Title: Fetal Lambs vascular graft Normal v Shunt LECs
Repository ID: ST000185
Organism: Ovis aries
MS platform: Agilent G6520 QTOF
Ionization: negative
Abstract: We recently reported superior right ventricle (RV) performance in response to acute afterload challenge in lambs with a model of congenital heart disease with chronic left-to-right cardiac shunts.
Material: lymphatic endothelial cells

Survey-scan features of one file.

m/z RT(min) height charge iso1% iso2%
1015.982 6.23 1.9e3 - - -
624.544 6.23 1.8e3 - - -
274.792 6.23 1.8e3 - - -
826.405 6.23 1.8e3 - - -
417.827 6.23 1.8e3 - - -
789.482 6.23 1.7e3 - - -
672.660 6.23 1.7e3 - - -
1027.273 6.23 1.7e3 - - -
908.499 6.23 1.6e3 - - -
797.423 6.23 1.6e3 - - -
440.846 6.23 1.6e3 - - -
276.837 6.23 1.5e3 - - -
1033.987 6.23 1.5e3 - - -
593.697 6.23 1.4e3 - - -
614.561 6.23 1.4e3 - - -
207.006 6.28 4.9e3 - - -
314.874 6.28 4.2e3 - - -
242.959 6.28 3.7e3 - - -
372.825 6.28 2.3e3 - - -
584.575 6.28 2.1e3 - - -
820.366 6.28 1.9e3 - - -
606.611 6.28 1.8e3 - - -
556.696 6.28 1.5e3 - - -
1039.890 6.28 1.5e3 - - -
237.086 6.28 1.4e3 - - -
316.871 6.30 4.4e3 - - -
235.001 6.30 3.9e3 - - -
59.025 6.30 3.7e3 - - -
283.251 6.30 3.6e3 - - -
468.677 6.30 2.6e3 - - -
728.555 6.30 2.0e3 - - -
242.072 6.30 2.0e3 - - -
470.671 6.30 1.7e3 - - -
732.538 6.30 1.6e3 - - -
1031.110 6.30 1.4e3 - - -
550.582 6.30 1.4e3 - - -
243.948 6.33 3.3e3 - - -
338.918 6.33 2.8e3 - - -
301.895 6.33 2.1e3 - - -
1029.874 6.33 2.1e3 - - -
